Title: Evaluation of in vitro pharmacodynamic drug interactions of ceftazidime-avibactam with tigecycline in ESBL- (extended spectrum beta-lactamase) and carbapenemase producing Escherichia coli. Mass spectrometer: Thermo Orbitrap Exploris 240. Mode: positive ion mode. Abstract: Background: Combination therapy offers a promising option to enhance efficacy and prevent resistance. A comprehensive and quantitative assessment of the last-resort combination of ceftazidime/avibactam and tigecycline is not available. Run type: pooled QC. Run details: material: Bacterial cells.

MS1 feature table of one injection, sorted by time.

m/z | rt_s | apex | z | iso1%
269.168 | 523 | 1.6e6 | - | -
133.032 | 523 | 9.0e5 | - | -
459.256 | 523 | 9.2e5 | 1 | 27
292.146 | 523 | 7.6e5 | - | -
269.173 | 523 | 5.8e5 | - | -
296.135 | 523 | 5.4e5 | - | -
150.058 | 524 | 4.3e6 | - | -
90.055 | 524 | 1.9e6 | - | -
251.150 | 524 | 1.8e6 | - | -
445.229 | 524 | 8.3e5 | - | -
232.174 | 524 | 5.6e5 | - | -
237.090 | 525 | 5.5e6 | 1 | 10
270.158 | 525 | 2.2e6 | 1 | 12
110.070 | 525 | 6.3e5 | - | -
223.155 | 525 | 5.7e5 | - | -
447.245 | 525 | 5.6e5 | 1 | 28
167.090 | 526 | 7.4e5 | - | -
72.081 | 527 | 6.1e6 | 1 | 5
391.237 | 527 | 7.7e5 | 1 | 17
132.077 | 528 | 3.4e6 | - | -
364.161 | 528 | 2.0e6 | 1 | 21
201.123 | 528 | 1.2e6 | 1 | 13
166.086 | 529 | 5.9e6 | - | -
70.065 | 529 | 5.9e6 | - | -
332.181 | 529 | 2.3e6 | - | -
276.137 | 529 | 1.2e6 | 1 | 13
268.127 | 529 | 1.2e6 | - | -
346.197 | 529 | 1.1e6 | - | -
282.142 | 529 | 7.1e5 | - | -
260.160 | 530 | 3.1e6 | 1 | 12
366.163 | 530 | 2.7e6 | 1 | 18
354.163 | 530 | 1.1e6 | 1 | 15
86.060 | 530 | 9.9e5 | - | -
246.145 | 530 | 9.4e5 | - | -
424.208 | 530 | 8.8e5 | - | -
145.097 | 530 | 8.5e5 | - | -
275.208 | 531 | 4.0e6 | 1 | 15
269.111 | 531 | 1.7e6 | 1 | 11
415.162 | 531 | 1.5e6 | 1 | 20
216.134 | 531 | 1.1e6 | - | -
393.180 | 532 | 3.4e6 | 1 | 13
197.090 | 532 | 1.6e6 | - | -
285.167 | 532 | 1.4e6 | 1 | 11
414.198 | 533 | 3.4e6 | 1 | 17
192.087 | 533 | 1.3e6 | - | -
233.150 | 533 | 6.6e5 | - | -
431.250 | 533 | 6.3e5 | - | -
112.076 | 533 | 5.5e5 | - | -
227.100 | 534 | 3.2e6 | 1 | 11
339.166 | 534 | 1.4e6 | 1 | 19
289.187 | 534 | 1.2e6 | 1 | 12
245.138 | 534 | 8.1e5 | - | -
558.288 | 534 | 7.3e5 | - | -
133.080 | 534 | 7.0e5 | - | -
253.118 | 535 | 5.3e6 | 1 | 12
159.113 | 535 | 1.8e6 | 1 | 10
182.081 | 535 | 9.9e5 | - | -
410.192 | 535 | 9.7e5 | - | -
317.182 | 535 | 9.1e5 | - | -
541.345 | 535 | 8.6e5 | - | -
281.113 | 535 | 8.5e5 | - | -
272.160 | 535 | 8.3e5 | 1 | 16
651.357 | 535 | 5.3e5 | - | -
263.148 | 536 | 1.1e6 | - | -
90.057 | 536 | 7.1e5 | - | -
130.086 | 536 | 5.3e5 | - | -
521.281 | 537 | 2.9e6 | 1 | 31
261.135 | 537 | 7.9e5 | - | -
262.141 | 537 | 6.7e5 | - | -
488.286 | 537 | 3.3e6 | 1 | 31
559.381 | 537 | 3.1e6 | 1 | 31
354.163 | 537 | 1.3e6 | - | -
511.237 | 537 | 1.3e6 | - | -
94.062 | 537 | 9.9e5 | - | -
426.246 | 537 | 9.6e5 | - | -
592.318 | 537 | 8.5e5 | - | -
122.077 | 538 | 4.6e6 | - | -
122.062 | 538 | 3.1e6 | - | -
122.099 | 538 | 2.6e6 | - | -
176.092 | 538 | 1.7e6 | - | -
332.331 | 538 | 1.3e6 | 1 | 33
250.144 | 538 | 1.0e6 | - | -
225.127 | 538 | 5.9e5 | - | -
251.141 | 539 | 3.9e6 | - | -
122.064 | 539 | 3.5e6 | - | -
373.281 | 539 | 1.8e6 | - | -
384.174 | 539 | 1.7e6 | - | -
348.176 | 539 | 1.4e6 | - | -
359.250 | 539 | 7.3e5 | - | -
70.065 | 540 | 3.1e6 | - | -
122.075 | 540 | 2.5e6 | - | -
519.230 | 540 | 1.4e6 | - | -
261.090 | 540 | 1.0e6 | - | -
465.207 | 540 | 9.3e5 | - | -
302.182 | 540 | 8.7e5 | - | -
291.097 | 540 | 7.9e5 | - | -
296.066 | 540 | 6.5e5 | - | -
144.063 | 540 | 5.5e5 | - | -
228.417 | 541 | 1.4e6 | - | -
360.262 | 541 | 1.0e6 | - | -
73.052 | 541 | 7.0e5 | - | -
74.060 | 542 | 5.9e6 | - | -
443.225 | 542 | 1.7e6 | - | -
334.140 | 542 | 1.7e6 | - | -
86.060 | 542 | 9.9e5 | - | -
304.300 | 542 | 9.8e5 | - | -
622.328 | 542 | 7.9e5 | - | -
717.522 | 542 | 6.7e5 | - | -
521.281 | 543 | 3.9e6 | - | -
70.065 | 543 | 3.4e6 | - | -
543.263 | 543 | 1.1e6 | - | -
148.060 | 543 | 1.0e6 | - | -
69.033 | 543 | 6.6e5 | - | -
489.255 | 544 | 3.8e6 | 1 | 19
575.303 | 544 | 2.1e6 | 1 | 29
393.249 | 544 | 1.2e6 | - | -
299.100 | 544 | 8.6e5 | - | -
477.255 | 544 | 5.9e5 | - | -
337.148 | 545 | 3.4e6 | - | -
87.044 | 545 | 1.5e6 | - | -
386.192 | 545 | 1.1e6 | - | -
539.282 | 545 | 9.1e5 | - | -
442.229 | 545 | 8.9e5 | - | -
436.240 | 545 | 7.4e5 | - | -
164.029 | 545 | 6.3e5 | - | -
218.115 | 545 | 5.9e5 | - | -
193.131 | 545 | 5.8e5 | - | -
104.085 | 545 | 5.6e5 | - | -
86.096 | 546 | 3.2e6 | - | -
308.124 | 546 | 2.0e6 | - | -
336.192 | 546 | 1.8e6 | - | -
531.277 | 546 | 1.4e6 | - | -
421.255 | 546 | 1.3e6 | - | -
244.129 | 547 | 1.5e6 | - | -
473.235 | 547 | 1.2e6 | - | -
596.303 | 547 | 8.2e5 | - | -
556.272 | 547 | 7.0e5 | - | -
410.203 | 547 | 6.2e5 | - | -
70.065 | 548 | 5.4e6 | - | -
86.096 | 548 | 4.7e6 | - | -
122.085 | 548 | 3.0e6 | - | -
287.103 | 548 | 1.2e6 | - | -
505.232 | 548 | 1.1e6 | - | -
712.362 | 548 | 6.0e5 | - | -
272.172 | 548 | 5.6e5 | - | -
578.303 | 548 | 5.3e5 | - | -
260.160 | 549 | 5.9e5 | - | -
132.065 | 550 | 4.1e6 | - | -
414.198 | 550 | 1.5e6 | 1 | 29
359.192 | 550 | 1.3e6 | - | -
393.180 | 550 | 5.7e5 | - | -
364.154 | 550 | 5.6e5 | - | -
424.208 | 550 | 2.8e6 | 1 | 19
301.150 | 550 | 2.5e6 | 1 | 13
217.129 | 550 | 2.0e6 | 1 | 11
283.140 | 550 | 1.5e6 | 1 | 16
148.077 | 550 | 6.8e5 | - | -
189.087 | 550 | 6.2e5 | - | -
184.072 | 550 | 5.8e5 | - | -
134.081 | 551 | 2.2e6 | - | -
368.229 | 551 | 2.1e6 | - | -
521.281 | 552 | 4.0e6 | 1 | 28
543.263 | 552 | 6.0e5 | 1 | 40
98.060 | 552 | 5.7e5 | - | -
605.313 | 552 | 5.5e5 | - | -
150.058 | 553 | 4.0e6 | - | -
306.166 | 553 | 1.0e6 | 1 | 20
148.060 | 553 | 8.5e5 | - | -
428.214 | 553 | 5.8e5 | - | -
237.090 | 554 | 8.5e5 | - | -
159.076 | 554 | 6.5e5 | - | -
367.159 | 554 | 6.0e5 | - | -
626.305 | 554 | 5.8e5 | 1 | 35
201.123 | 554 | 5.7e5 | - | -
283.128 | 555 | 4.8e6 | 1 | 17
475.240 | 555 | 3.5e6 | 1 | 20
322.143 | 555 | 2.7e6 | 1 | 14
263.139 | 555 | 7.8e5 | - | -
357.177 | 556 | 4.4e6 | 1 | 16
589.366 | 556 | 2.6e6 | 1 | 26
318.166 | 556 | 1.7e6 | 1 | 20
176.103 | 556 | 1.3e6 | - | -
167.089 | 556 | 7.4e5 | - | -
474.255 | 556 | 6.8e5 | - | -
334.140 | 557 | 2.0e6 | 1 | 19
345.188 | 557 | 1.0e6 | - | -
349.150 | 557 | 8.5e5 | - | -
271.151 | 557 | 6.9e5 | - | -
502.334 | 558 | 4.9e6 | 1 | 26
239.103 | 558 | 2.4e6 | 1 | 13
455.225 | 558 | 7.7e5 | 1 | 30
72.081 | 559 | 3.3e6 | - | -
403.176 | 559 | 2.8e6 | 1 | 21
133.032 | 559 | 8.9e5 | - | -
398.239 | 559 | 7.5e5 | 1 | 24
386.192 | 560 | 1.6e6 | 1 | 16
146.081 | 560 | 9.8e5 | - | -
287.117 | 560 | 7.7e5 | - | -
118.086 | 561 | 6.0e6 | 1 | 7
86.096 | 561 | 5.1e6 | - | -
